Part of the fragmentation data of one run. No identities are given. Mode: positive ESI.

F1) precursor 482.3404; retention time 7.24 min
117.0598 (87), 123.0492 (67), 133.1063 (63), 149.1005 (164), 165.0961 (71),
215.1857 (61), 310.3177 (160), 317.2477 (59), 341.3072 (1000), 342.3101 (193),
343.3153 (60), 431.3399 (49), 479.2820 (66), 480.3087 (57)

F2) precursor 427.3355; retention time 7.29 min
107.0907 (23), 109.1054 (26), 119.0895 (21), 123.0857 (41), 123.1209 (27),
133.1058 (27), 135.0848 (24), 135.1211 (61), 149.1005 (36), 149.1373 (21),
151.0796 (1000), 152.0828 (88), 153.1331 (35), 163.0798 (29), 165.0973 (44),
175.1162 (104), 177.0946 (36), 177.1683 (21), 189.1305 (35), 191.1105 (202),
192.1117 (26), 203.1823 (37), 205.1264 (106), 339.2237 (77), 357.2337 (78),
375.2471 (36)

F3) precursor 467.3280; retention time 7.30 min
120.0858 (26), 151.0798 (83), 172.0545 (21), 194.1322 (70), 207.1063 (24),
295.1672 (41), 315.2342 (26), 317.2477 (1000), 318.2520 (233), 464.3016 (39),
465.2981 (93)

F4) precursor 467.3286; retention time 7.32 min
109.1066 (25), 126.0707 (33), 149.1010 (63), 151.0801 (46), 152.0820 (21),
153.0872 (32), 172.0550 (23), 193.1266 (31), 194.1310 (114), 261.1863 (31),
317.2477 (1000), 318.2507 (259), 319.2545 (31), 339.2189 (21), 381.2433 (28),
465.2977 (224)

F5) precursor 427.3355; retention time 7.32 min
107.0908 (31), 109.1060 (29), 123.0841 (35), 123.1210 (26), 133.1053 (27),
135.1210 (42), 147.1206 (22), 151.0797 (1000), 152.0834 (119), 165.0960 (75),
175.1173 (20), 177.0946 (60), 191.1105 (200), 192.1136 (29), 205.1259 (105),
206.1299 (23), 339.2206 (86), 340.2236 (20), 357.2364 (91), 375.2415 (27)

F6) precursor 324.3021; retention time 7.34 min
62.0674 (144), 67.0608 (264), 69.0763 (80), 79.0605 (183), 81.0758 (720),
83.0909 (108), 91.0598 (175), 93.0747 (263), 95.0908 (1000), 97.0709 (90),
98.0648 (86), 105.0747 (137), 107.0903 (196), 109.1061 (452), 119.0900 (186),
121.1060 (167), 123.1212 (157), 133.1054 (178), 135.1219 (162), 137.1373 (96),
147.1215 (143), 149.1365 (95), 161.1373 (123), 163.1526 (68), 245.2296 (67),
263.2390 (88), 306.2819 (688), 307.2697 (225)

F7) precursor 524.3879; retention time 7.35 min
86.1028 (31), 104.1123 (240), 125.0046 (46), 184.0776 (1000), 185.0808 (59),
341.3086 (67), 506.3618 (54)

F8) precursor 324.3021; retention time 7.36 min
62.0667 (184), 67.0609 (308), 69.0760 (100), 79.0596 (257), 81.0758 (802),
83.0912 (149), 91.0603 (158), 93.0751 (294), 95.0910 (1000), 96.0947 (85),
105.0743 (162), 107.0910 (256), 109.1064 (567), 119.0903 (193), 121.1059 (228),
123.1212 (175), 133.1060 (217), 135.1211 (146), 137.1364 (104), 147.1213 (186),
149.1361 (86), 161.1367 (103), 163.1528 (96), 186.2253 (133), 245.2301 (105),
263.2409 (99), 306.2831 (682), 307.2688 (249)

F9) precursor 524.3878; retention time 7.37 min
86.1024 (42), 104.1120 (226), 105.1147 (24), 125.0045 (47), 184.0773 (1000),
185.0809 (48), 258.1122 (46), 341.3083 (80), 506.3616 (49)

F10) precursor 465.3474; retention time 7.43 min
109.1079 (161), 149.1007 (244), 151.0789 (125), 155.0164 (159), 163.1159 (110),
165.0538 (104), 165.0950 (289), 189.1323 (163), 294.3186 (1000), 295.3265 (135),
312.3264 (199), 313.2177 (152), 317.2458 (119), 381.2805 (177), 427.3621 (135),
463.2901 (113)

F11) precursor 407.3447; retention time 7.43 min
81.0756 (53), 123.0478 (153), 135.1220 (91), 145.1070 (91), 147.1226 (183),
149.0665 (80), 149.1000 (1000), 149.1374 (132), 150.1042 (85), 151.0809 (61),
159.1206 (56), 161.1391 (122), 163.0813 (142), 163.1156 (82), 173.1342 (60),
175.1527 (67), 187.1148 (67), 189.1331 (204), 201.1660 (64)

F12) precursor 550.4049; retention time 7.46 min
104.1113 (157), 125.0042 (52), 184.0784 (1000), 185.0840 (45), 236.0763 (93),
258.1121 (27), 367.3309 (32), 473.2993 (25), 532.3705 (52), 547.3480 (309),
547.8507 (236), 548.3538 (122)

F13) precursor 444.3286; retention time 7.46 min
95.0924 (56), 96.0928 (51), 109.1060 (131), 121.1080 (97), 123.0487 (333),
123.1225 (50), 135.1221 (48), 136.0811 (468), 137.1351 (65), 147.0485 (68),
147.1190 (153), 149.1012 (208), 149.1387 (81), 151.0804 (372), 161.1388 (79),
163.1154 (52), 163.1523 (52), 165.0665 (97), 165.0958 (1000), 166.0979 (49),
175.1175 (57), 182.0862 (68), 189.1320 (160), 203.1472 (68), 205.1257 (95),
427.3600 (58), 444.3270 (85)

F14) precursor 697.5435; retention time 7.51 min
117.0954 (773), 175.1374 (1000), 210.0483 (546), 694.4987 (425), 695.4595 (434)

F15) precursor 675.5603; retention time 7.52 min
81.0759 (21), 95.0905 (57), 109.1079 (34), 117.0946 (40), 123.1221 (63),
133.1066 (28), 135.1222 (33), 137.1373 (44), 139.1149 (21), 147.1204 (39),
155.1123 (25), 161.1362 (39), 163.1486 (34), 179.1494 (21), 195.1417 (31),
223.1726 (24), 243.2150 (77), 244.2161 (23), 261.2245 (271), 262.2281 (83),
279.2348 (1000), 280.2379 (187), 293.2510 (38), 297.2465 (181), 298.2507 (37),
311.2661 (32), 329.2701 (94), 483.2923 (30)

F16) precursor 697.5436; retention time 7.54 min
115.0807 (458), 117.0957 (1000), 133.0922 (373), 147.1209 (424), 175.1371 (932),
233.1789 (386), 313.2082 (322), 694.9239 (475), 695.4592 (331), 695.5065 (373)

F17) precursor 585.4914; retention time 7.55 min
95.0921 (57), 103.0817 (42), 109.1049 (83), 121.1061 (75), 123.1198 (103),
131.0759 (72), 135.1230 (45), 137.1367 (48), 147.1217 (76), 149.1330 (76),
151.1550 (72), 165.0950 (122), 165.1305 (44), 177.1306 (47), 235.2081 (56),
243.2112 (44), 253.2197 (80), 261.2242 (250), 262.2252 (60), 279.2353 (1000),
280.2383 (131), 297.2470 (225), 299.1448 (51), 315.2559 (44), 547.8459 (44),
567.4586 (49), 583.3583 (141), 583.8580 (109)

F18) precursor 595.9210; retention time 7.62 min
81.0371 (272), 99.0860 (544), 103.0434 (846), 108.0924 (280), 117.0960 (1000),
121.1020 (234), 123.0497 (668), 131.0738 (383), 147.0495 (418), 151.0815 (302),
157.1062 (450), 157.1237 (391), 175.1378 (962), 205.1115 (331), 233.1786 (779),
311.2194 (474), 337.2542 (283), 361.1875 (571), 389.2524 (275), 389.3112 (245),
403.3661 (393), 447.2984 (237), 477.2663 (431), 535.3146 (375), 537.3122 (224),
569.3835 (207), 592.3957 (210), 593.3511 (334)

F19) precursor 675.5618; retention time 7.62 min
81.0761 (32), 95.0913 (35), 107.0904 (30), 109.1047 (65), 121.1067 (26),
123.1212 (45), 135.1219 (36), 137.1357 (32), 147.1201 (39), 149.1375 (34),
161.1375 (33), 175.1550 (31), 179.1492 (30), 233.1775 (31), 243.2113 (88),
261.2261 (266), 262.2297 (53), 279.2351 (1000), 280.2054 (30), 280.2383 (294),
293.2508 (28), 297.2446 (132), 311.2620 (71), 329.2725 (112), 330.2729 (30),
530.4361 (32), 672.4190 (63), 673.4066 (27)

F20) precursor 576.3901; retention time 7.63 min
87.0510 (316), 99.0830 (479), 103.0437 (261), 108.0921 (580), 115.0777 (414),
117.0976 (951), 133.0927 (257), 153.1308 (264), 157.1270 (472), 161.0849 (293),
175.1352 (1000), 184.0775 (313), 186.1255 (303), 217.1972 (352), 226.0876 (257),
233.1720 (257), 276.0684 (475), 375.2006 (342), 433.2418 (576), 491.2815 (567),
547.3572 (309), 548.3727 (296), 549.3267 (599), 573.3676 (375), 574.3539 (303)

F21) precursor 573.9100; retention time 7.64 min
103.0440 (377), 115.0784 (519), 117.0970 (836), 133.0639 (332), 135.1210 (429),
147.1217 (354), 161.0860 (392), 169.0673 (418), 175.1391 (929), 184.0781 (284),
217.2008 (437), 226.0841 (284), 235.2045 (586), 244.0996 (317), 253.2184 (761),
276.0662 (1000), 375.2011 (448), 433.2454 (914), 491.2820 (612), 547.3681 (336),
549.3311 (537)

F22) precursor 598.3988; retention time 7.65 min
108.0929 (117), 117.0963 (143), 147.1208 (96), 149.1353 (97), 161.1387 (138),
175.1369 (111), 311.2189 (103), 312.2270 (92), 403.3578 (143), 419.2226 (92),
419.3514 (110), 420.3613 (100), 447.2917 (133), 462.2713 (201), 463.2635 (109),
593.3542 (160), 595.2971 (106), 595.4567 (1000), 596.3269 (219), 596.4656 (466)

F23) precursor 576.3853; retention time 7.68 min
87.0505 (936), 109.1082 (608), 175.1391 (1000), 276.0629 (632), 491.2814 (776),
573.3749 (752)

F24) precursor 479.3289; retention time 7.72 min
89.0668 (621), 95.0906 (284), 133.0921 (1000), 165.0970 (400), 327.1930 (600),
395.2537 (474), 396.2628 (302)

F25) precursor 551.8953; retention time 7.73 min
117.0977 (645), 389.2151 (468), 447.2652 (1000), 505.2960 (651), 549.3647 (574)

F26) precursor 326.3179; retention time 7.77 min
62.0656 (172), 67.0613 (71), 69.0767 (128), 79.0609 (102), 81.0736 (110),
83.0920 (344), 91.0605 (57), 93.0754 (290), 95.0915 (324), 97.1057 (286),
99.0868 (61), 107.0913 (250), 109.1064 (146), 110.1093 (76), 111.0848 (87),
121.1061 (453), 122.1094 (55), 135.1221 (443), 147.1222 (69), 149.1366 (146),
247.2511 (87), 265.2551 (55), 308.2983 (1000), 309.2826 (534), 310.2817 (120),
310.3132 (73)

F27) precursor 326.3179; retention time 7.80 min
62.0680 (141), 67.0594 (72), 69.0762 (127), 79.0608 (190), 81.0754 (217),
83.0913 (256), 93.0757 (285), 95.0912 (356), 97.0715 (80), 97.1061 (209),
107.0912 (114), 108.0936 (66), 109.1038 (189), 111.0872 (40), 121.1068 (339),
122.1098 (45), 123.1204 (33), 135.1211 (259), 149.1364 (118), 153.1329 (38),
247.2476 (41), 265.2582 (87), 306.2798 (37), 308.2985 (1000), 309.2829 (607),
310.2878 (96)

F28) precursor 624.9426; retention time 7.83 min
87.0501 (25), 99.0846 (28), 103.0428 (29), 108.0910 (20), 117.0949 (74),
147.0703 (21), 157.1261 (28), 175.1365 (61), 186.1271 (26), 233.1782 (33),
361.1841 (20), 389.2527 (30), 393.9718 (20), 419.2263 (44), 477.2697 (28),
477.9915 (43), 540.0068 (129), 558.0198 (45), 598.4113 (40), 621.4135 (21),
622.0287 (1000), 623.0324 (163)

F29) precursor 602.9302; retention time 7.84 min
87.0499 (168), 99.0857 (235), 103.0439 (143), 107.0870 (50), 108.0907 (143),
115.0802 (78), 117.0953 (462), 157.1091 (72), 157.1288 (117), 161.0863 (64),
165.0949 (1000), 166.0971 (55), 175.1380 (235), 186.1270 (66), 233.1769 (77),
313.2053 (75), 323.2064 (56), 331.2114 (62), 375.2032 (68), 389.2543 (85),
431.3997 (58), 433.2371 (89), 487.3146 (49), 491.2838 (148), 549.3267 (109),
576.3987 (94), 599.4026 (59), 601.4040 (67)

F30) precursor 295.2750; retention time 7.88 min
67.0611 (162), 69.0763 (267), 79.0610 (262), 81.0756 (812), 83.0916 (391),
91.0598 (292), 93.0755 (371), 95.0906 (1000), 97.0700 (207), 97.1063 (322),
105.0745 (345), 107.0909 (506), 109.1066 (738), 119.0908 (643), 121.1053 (423),
123.1211 (313), 125.1011 (130), 133.1065 (781), 135.1214 (292), 137.0991 (148),
137.1376 (164), 147.1224 (549), 149.1371 (308), 161.1368 (347), 163.1529 (234),
175.1517 (304), 189.1680 (224), 245.2296 (345)

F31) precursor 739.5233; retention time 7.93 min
86.1024 (679), 87.1047 (47), 116.0753 (452), 117.0954 (68), 120.0858 (594),
121.0885 (59), 157.1227 (39), 175.1369 (62), 233.1704 (256), 234.1715 (38),
261.1638 (177), 262.1659 (41), 263.1427 (964), 264.1452 (180), 336.2927 (38),
346.2766 (183), 364.2869 (173), 365.2906 (59), 376.2217 (60), 431.3677 (44),
459.3599 (1000), 460.3649 (364), 461.3643 (51), 477.3708 (144), 478.3773 (44),
624.4354 (65), 737.4836 (281), 737.9915 (160)

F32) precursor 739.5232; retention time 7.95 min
86.1018 (574), 87.0498 (64), 87.1033 (62), 99.0854 (61), 108.0904 (103),
116.0756 (505), 117.0955 (132), 120.0856 (453), 133.0907 (54), 157.1080 (63),
157.1263 (116), 175.1379 (192), 233.1698 (202), 261.1630 (194), 263.1425 (1000),
264.1463 (187), 346.2770 (150), 347.2855 (60), 364.2860 (228), 365.2890 (71),
459.3603 (864), 460.3645 (343), 461.3658 (76), 477.3695 (145), 624.4360 (67),
736.4805 (47), 737.4902 (689), 737.9890 (683)

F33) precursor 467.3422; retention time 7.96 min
132.0856 (61), 144.0851 (42), 146.0645 (193), 159.0951 (313), 160.1005 (58),
170.0603 (43), 171.0844 (164), 187.0888 (44), 188.0750 (1000), 189.0766 (78),
205.0997 (109), 465.3047 (66), 465.3427 (48)

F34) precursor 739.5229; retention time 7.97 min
86.1023 (182), 87.0497 (48), 99.0829 (35), 115.0805 (46), 116.0746 (121),
117.0957 (130), 120.0856 (142), 157.1254 (109), 175.1374 (121), 186.1283 (52),
204.1549 (37), 215.1514 (41), 233.1702 (71), 261.1663 (34), 263.1409 (263),
264.1418 (38), 364.2869 (40), 371.2411 (35), 389.2554 (32), 447.2982 (63),
459.3611 (243), 460.3560 (81), 477.3737 (39), 496.3379 (42), 505.3495 (42),
736.4684 (57), 737.4881 (1000), 737.9890 (992)

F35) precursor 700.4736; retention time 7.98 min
103.0447 (219), 115.0817 (256), 117.0954 (806), 133.0888 (232), 157.1069 (169),
157.1280 (313), 175.1375 (1000), 186.1277 (221), 233.1785 (371), 235.1247 (184),
313.2042 (176), 331.2253 (151), 333.1541 (356), 371.2410 (164), 389.2547 (191),
391.1949 (147), 447.2895 (316), 449.2412 (219), 505.3355 (257), 507.2829 (201),
565.3153 (303), 623.3609 (391), 681.3961 (329)

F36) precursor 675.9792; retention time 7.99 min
87.0493 (166), 89.0657 (145), 103.0444 (333), 108.0905 (268), 115.0792 (320),
117.0964 (1000), 133.0897 (305), 157.1057 (240), 157.1262 (201), 163.1002 (172),
175.1380 (579), 186.1294 (159), 233.1776 (450), 291.2144 (138), 331.2090 (134),
347.1683 (134), 389.2566 (219), 405.2108 (309), 447.2968 (204), 505.3310 (179),
521.2889 (308), 579.3318 (175), 637.3802 (228), 638.3705 (168), 649.4300 (189),
672.4578 (139), 672.9527 (137), 673.4507 (230)

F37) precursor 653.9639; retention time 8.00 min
87.0501 (137), 99.0845 (224), 103.0439 (262), 108.0912 (185), 115.0814 (168),
117.0965 (1000), 133.0974 (174), 147.0688 (147), 157.1291 (228), 175.1378 (600),
186.1281 (135), 215.1522 (131), 233.1759 (471), 313.2038 (204), 361.1848 (238),
389.2566 (147), 419.2242 (174), 429.2861 (154), 477.2633 (207), 535.3064 (161),
593.3517 (165), 651.3807 (226)

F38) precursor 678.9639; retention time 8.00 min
87.0507 (282), 99.0855 (320), 103.0447 (269), 115.0807 (529), 117.0952 (1000),
133.0898 (331), 147.0719 (253), 157.1082 (369), 163.1006 (189), 175.1383 (902),
186.1289 (500), 191.0970 (238), 233.1770 (493), 313.2007 (582), 347.1680 (178),
389.2533 (411), 405.2081 (615), 406.2119 (173), 447.2973 (244), 463.2490 (420),
505.3448 (180), 521.2973 (371), 579.3418 (293), 637.3801 (513), 649.4337 (442),
649.9299 (249), 675.4794 (289), 676.4379 (269)

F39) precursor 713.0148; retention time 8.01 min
87.0487 (241), 99.0858 (145), 108.0921 (191), 115.0810 (198), 117.0959 (1000),
131.0764 (245), 132.1055 (227), 133.0915 (220), 157.1094 (152), 157.1272 (234),
175.1375 (788), 177.1176 (160), 186.1270 (201), 233.1778 (334), 306.2788 (178),
308.3020 (152), 313.2015 (189), 331.2166 (167), 371.2403 (142), 447.2936 (160),
595.3754 (154), 653.4084 (214), 711.4439 (625)

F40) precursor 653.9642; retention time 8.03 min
87.0504 (514), 103.0438 (446), 108.0902 (245), 115.0792 (170), 117.0961 (799),
119.0759 (162), 147.0688 (309), 157.1079 (421), 157.1259 (444), 175.1363 (1000),
186.1277 (358), 233.1795 (499), 255.1602 (159), 309.2430 (154), 313.1999 (400),
331.2099 (307), 371.2427 (193), 389.2599 (218), 419.2274 (594), 477.2656 (512),
535.3104 (360), 536.3132 (159), 563.3791 (151), 593.3441 (251), 627.4207 (281),
650.4283 (316), 651.3970 (414), 652.3980 (208)

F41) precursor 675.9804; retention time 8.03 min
89.0639 (439), 99.0848 (470), 103.0434 (649), 117.0957 (1000), 131.0750 (480),
133.0892 (599), 157.1078 (592), 175.1374 (994), 177.1188 (238), 233.1787 (376),
331.2092 (279), 347.1666 (489), 389.2550 (354), 447.2980 (561), 521.2991 (505),
579.3444 (254), 637.3673 (517), 672.4473 (900), 672.9589 (370), 673.4504 (499)

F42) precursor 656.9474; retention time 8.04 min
87.0507 (233), 103.0430 (374), 108.0915 (242), 115.0787 (165), 117.0962 (1000),
147.0701 (180), 157.1094 (379), 157.1277 (375), 175.1385 (679), 177.1165 (217),
233.1794 (273), 313.2021 (363), 331.2231 (171), 361.1857 (215), 389.2513 (305),
419.2234 (445), 420.2323 (171), 447.2935 (316), 477.2735 (293), 505.3436 (271),
535.3152 (196), 593.3488 (411), 594.3527 (156), 627.4215 (208), 627.9199 (210),
651.3889 (562), 652.3872 (228), 654.4049 (151)

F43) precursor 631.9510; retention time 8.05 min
87.0504 (295), 89.0651 (141), 99.0838 (317), 103.0449 (561), 108.0890 (155),
115.0803 (162), 117.0960 (1000), 157.1259 (251), 161.0844 (205), 175.1372 (870),
179.1040 (148), 186.1267 (198), 233.1766 (256), 255.1566 (194), 331.2161 (247),
353.2336 (199), 389.2501 (251), 415.2311 (144), 433.2425 (580), 491.2844 (224),
492.2840 (160), 549.3232 (308), 550.3297 (203), 605.4037 (221), 605.9186 (235),
607.3652 (445), 608.3810 (217), 630.4400 (201)

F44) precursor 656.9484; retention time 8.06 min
87.0512 (387), 103.0430 (596), 108.0918 (275), 117.0948 (918), 157.1066 (334),
175.1359 (567), 233.1773 (537), 291.2201 (318), 313.2057 (252), 361.1929 (269),
389.2489 (377), 419.2233 (502), 447.2984 (364), 477.2675 (1000), 535.3121 (334),
593.3522 (505), 627.4193 (380), 651.3954 (537), 652.3949 (351)

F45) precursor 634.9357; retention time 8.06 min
87.0474 (352), 99.0859 (230), 103.0451 (602), 108.0898 (500), 115.0796 (344),
117.0962 (760), 125.1033 (196), 157.1072 (298), 157.1273 (434), 175.1369 (1000),
219.1239 (194), 233.1768 (457), 313.1967 (332), 317.1612 (278), 371.2450 (311),
375.2032 (571), 389.2473 (354), 433.2394 (528), 447.2958 (204), 491.2818 (594),
549.3332 (681), 550.3206 (431), 605.4059 (337), 607.3635 (541), 631.4647 (291),
633.3748 (268)

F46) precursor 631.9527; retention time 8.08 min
99.0857 (446), 103.0434 (455), 115.0793 (292), 117.0956 (542), 118.1001 (277),
157.1275 (332), 161.0857 (283), 175.1391 (1000), 186.1267 (236), 233.1760 (551),
353.2332 (265), 371.2477 (227), 375.2007 (367), 433.2413 (332), 447.2893 (227),
491.2817 (321), 549.3228 (353), 607.3741 (300), 628.4189 (741), 628.8964 (222),
628.9330 (239), 629.4341 (388), 630.4341 (227)

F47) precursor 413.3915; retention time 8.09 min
121.1044 (46), 133.1031 (20), 149.1005 (1000), 150.1045 (102), 151.0802 (267),
174.1082 (53), 175.1158 (59), 177.0976 (21), 189.0959 (22), 189.1322 (459),
190.1339 (39), 191.1086 (78), 203.1477 (50), 205.1275 (57), 219.1412 (20)

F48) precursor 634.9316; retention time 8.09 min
103.0421 (510), 117.0945 (1000), 157.1259 (852), 175.1337 (805), 313.1991 (437),
371.2396 (468), 375.2022 (752), 389.2572 (573), 437.2685 (458), 607.3679 (858),
631.4594 (584)

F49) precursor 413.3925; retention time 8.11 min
121.1053 (56), 135.1214 (64), 149.1007 (1000), 150.1019 (110), 151.0802 (426),
152.0875 (60), 174.1081 (56), 175.1179 (54), 189.1324 (421), 190.1318 (100),
191.1092 (106), 203.1457 (68)

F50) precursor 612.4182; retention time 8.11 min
87.0486 (386), 115.0799 (488), 117.0610 (597), 117.0951 (700), 157.1205 (287),
175.1376 (850), 184.0769 (631), 331.1770 (263), 331.2133 (444), 351.1894 (259),
371.2431 (300), 389.2194 (737), 447.2597 (341), 447.2937 (410), 505.2976 (577),
506.3050 (311), 563.3395 (724), 583.3894 (1000), 583.8937 (765), 609.3443 (775),
610.3339 (509)

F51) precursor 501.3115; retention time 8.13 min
498.3709 (100), 499.2885 (193), 499.3372 (852), 499.3713 (1000)

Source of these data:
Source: Mus musculus
MS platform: impact
Preparation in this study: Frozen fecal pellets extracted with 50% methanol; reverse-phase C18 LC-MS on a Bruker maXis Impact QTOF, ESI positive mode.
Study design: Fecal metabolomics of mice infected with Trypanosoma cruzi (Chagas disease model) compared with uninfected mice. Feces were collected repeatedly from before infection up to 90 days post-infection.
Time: day 49 post-infection
Method: LC-MS C18 positive ESI, maXis Impact
Extract: 50% methanol
Health: healthy
Latitude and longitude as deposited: 32.84 N, 117.26 W
Infection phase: post
Material: feces
Treatment: uninfected control
